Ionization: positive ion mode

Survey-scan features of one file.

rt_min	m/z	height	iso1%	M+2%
17.22	485.377	1.5e1	-	-
17.22	499.392	1.4e1	-	-
17.23	631.592	5.0e1	-	-
17.23	684.635	4.7e1	-	-
17.23	533.488	3.6e1	-	-
17.23	529.447	3.1e1	-	-
17.23	341.269	2.7e1	-	-
17.23	581.588	5.8e1	-	-
17.23	399.323	4.7e1	-	-
17.23	685.662	2.3e1	-	-
17.24	510.504	4.8e1	-	-
17.24	504.455	2.0e1	-	-
17.24	500.526	1.8e1	-	-
17.24	490.422	1.5e1	-	-
17.24	170.096	1.1e1	-	-
17.25	443.337	5.5e1	-	-
17.25	441.308	5.2e1	-	-
17.25	561.518	4.6e1	-	-
17.25	586.532	4.3e1	-	-
17.25	677.673	3.7e1	-	-
17.25	406.334	3.3e1	-	-
17.25	756.696	3.0e1	-	-
17.25	503.421	2.9e1	-	-
17.25	761.604	2.1e1	-	-
17.25	569.473	2.0e1	-	-
17.26	640.579	5.0e1	-	-
17.26	642.599	4.7e1	-	-
17.26	519.470	3.5e1	-	-
17.26	532.481	3.2e1	-	-
17.26	492.444	2.2e1	-	-
17.26	484.385	1.6e1	-	-
17.27	647.615	5.6e1	-	-
17.27	575.522	5.4e1	-	-
17.27	673.618	3.7e1	-	-
17.27	408.380	2.2e1	-	-
17.28	629.574	5.5e1	-	-
17.28	512.517	4.6e1	-	-
17.28	506.466	3.0e1	-	-
17.28	569.597	2.8e1	-	-
17.28	484.491	2.6e1	-	-
17.28	649.438	9.6e0	-	-
17.28	589.546	5.5e1	-	-
17.28	600.545	5.3e1	-	-
17.28	521.482	3.6e1	-	-
17.28	498.499	3.4e1	-	-
17.28	698.653	3.3e1	-	-
17.28	459.338	2.2e1	-	-
17.28	513.404	1.8e1	-	-
17.28	698.219	1.7e1	-	-
17.29	627.563	4.3e1	-	-
17.29	657.613	3.8e1	-	-
17.29	445.323	3.7e1	-	-
17.29	371.281	3.1e1	-	-
17.29	380.349	2.4e1	-	-
17.29	480.458	2.2e1	-	-
17.29	394.344	2.0e1	-	-
17.30	601.550	4.9e1	-	-
17.30	627.574	4.3e1	-	-
17.30	549.506	3.8e1	-	-
17.30	545.479	3.3e1	-	-
17.30	265.967	2.9e1	-	-
17.30	513.520	2.5e1	-	-
17.30	497.498	2.3e1	-	-
17.30	707.505	1.8e1	-	-
17.31	651.649	5.7e1	-	-
17.31	579.562	5.6e1	-	-
17.31	599.537	4.8e1	-	-
17.31	700.665	4.5e1	-	-
17.31	649.656	4.1e1	-	-
17.31	385.295	3.5e1	-	-
17.31	584.616	2.9e1	-	-
17.32	401.290	4.5e1	-	-
17.32	683.643	3.8e1	-	-
17.32	546.501	3.6e1	-	-
17.32	583.607	3.6e1	-	-
17.32	313.239	3.0e1	-	-
17.32	421.341	2.7e1	-	-
17.32	217.104	2.6e1	-	-
17.32	273.172	2.5e1	-	-
17.32	261.137	2.1e1	-	-
17.32	463.403	1.7e1	-	-
17.33	702.695	4.3e1	-	-
17.33	761.616	2.3e1	-	-
17.33	158.968	1.7e1	-	-
17.34	716.683	5.3e1	-	-
17.34	577.553	5.3e1	-	-
17.34	570.589	4.2e1	-	-
17.34	512.525	3.9e1	-	-
17.34	571.488	3.0e1	-	-
17.34	492.453	2.6e1	-	-
17.34	103.957	2.3e1	-	-
17.34	229.144	1.1e1	-	-
17.34	613.551	4.9e1	-	-
17.34	575.530	4.7e1	-	-
17.34	494.469	2.5e1	-	-
17.34	542.461	2.1e1	-	-
17.34	410.361	1.4e1	-	-
17.35	663.659	5.2e1	-	-
17.35	399.321	4.5e1	-	-
17.35	355.289	2.9e1	-	-
17.35	149.019	1.1e1	-	-
17.36	565.551	5.8e1	-	-
17.36	720.704	5.2e1	-	-
17.36	601.540	4.6e1	-	-
17.36	520.489	4.5e1	-	-
17.36	721.610	3.0e1	-	-
17.36	732.731	3.0e1	-	-
17.37	702.674	5.1e1	-	-
17.37	587.521	4.6e1	-	-
17.38	553.542	5.4e1	-	-
17.38	339.350	3.3e1	-	-
17.38	533.487	2.7e1	-	-
17.38	512.428	1.8e1	-	-
17.39	628.583	4.7e1	-	-
17.39	584.608	3.8e1	-	-
17.39	525.524	3.5e1	-	-
17.39	217.108	3.3e1	-	-
17.39	484.395	2.0e1	-	-
17.39	695.523	1.8e1	-	-
17.39	501.410	1.7e1	-	-
17.39	526.535	5.3e1	44	-
17.39	625.649	4.7e1	-	-
17.39	511.500	2.8e1	-	-
17.39	734.766	1.8e1	-	-
17.39	173.077	1.1e1	-	-
17.40	583.596	4.1e1	-	-
17.40	709.529	3.6e1	-	-
17.40	506.472	3.5e1	-	-
17.40	585.525	3.5e1	-	-
17.40	102.129	3.4e1	-	-
17.40	557.470	2.9e1	-	-
17.40	341.275	2.3e1	-	-
17.40	527.413	2.2e1	-	-
17.40	686.441	2.0e1	-	-
17.41	670.631	5.2e1	-	-
17.41	551.537	5.0e1	-	-
17.41	443.336	4.9e1	-	-
17.41	682.658	4.6e1	-	-
17.41	520.478	4.1e1	-	-
17.41	714.671	3.9e1	-	-
17.41	685.638	3.3e1	-	-
17.42	560.511	5.2e1	-	-
17.42	732.716	4.0e1	-	-
17.42	537.507	3.9e1	-	-
17.42	572.525	3.4e1	-	-
17.42	102.091	3.1e1	-	-
17.42	441.308	2.3e1	-	-
17.42	391.281	2.3e1	-	-
17.42	610.522	2.1e1	-	-
17.42	452.418	2.0e1	-	-
17.42	470.474	1.6e1	-	-
17.43	553.555	5.5e1	-	-
17.43	670.620	4.5e1	-	-
17.43	510.504	4.3e1	-	-
17.43	641.592	4.1e1	-	-
17.43	217.105	3.5e1	-	-
17.43	679.695	3.3e1	-	-
17.43	440.383	2.7e1	-	-
17.43	555.463	2.3e1	-	-
17.43	136.021	1.6e1	-	-
17.43	463.398	1.4e1	-	-
17.43	380.348	1.4e1	-	-
17.44	631.600	5.3e1	-	-
17.44	546.506	4.4e1	-	-
17.44	473.354	2.5e1	-	-
17.44	693.722	2.5e1	-	-
17.44	158.964	2.0e1	-	-
17.44	741.700	1.8e1	-	-
17.44	171.184	1.2e1	-	-
17.45	702.688	5.1e1	-	-
17.45	698.646	4.5e1	-	-
17.45	573.513	4.5e1	-	-
17.45	691.687	4.1e1	-	-
17.45	655.616	4.0e1	-	-
17.45	508.491	3.8e1	-	-
17.45	496.487	3.2e1	-	-
17.45	498.401	1.7e1	-	-
17.45	631.585	5.1e1	-	-
17.45	663.463	4.7e1	-	-
17.45	659.631	4.3e1	-	-
17.45	570.496	4.3e1	-	-
17.45	535.496	3.9e1	-	-
17.45	627.559	3.5e1	-	-
17.45	671.615	3.2e1	-	-
17.45	438.385	1.7e1	-	-
17.45	407.345	1.5e1	-	-
17.46	614.557	5.8e1	-	-
17.46	655.598	4.1e1	-	-
17.46	613.544	3.6e1	-	-
17.46	543.466	3.2e1	-	-
17.46	505.441	2.3e1	-	-
17.46	501.411	2.2e1	-	-
17.46	226.954	1.8e1	-	-
17.47	663.659	4.2e1	-	-
17.47	357.265	4.2e1	-	-
17.47	521.473	3.4e1	-	-
17.47	509.486	2.8e1	-	-
17.47	421.345	1.8e1	-	-
17.47	467.427	1.1e1	-	-
17.47	772.602	1.0e1	-	-
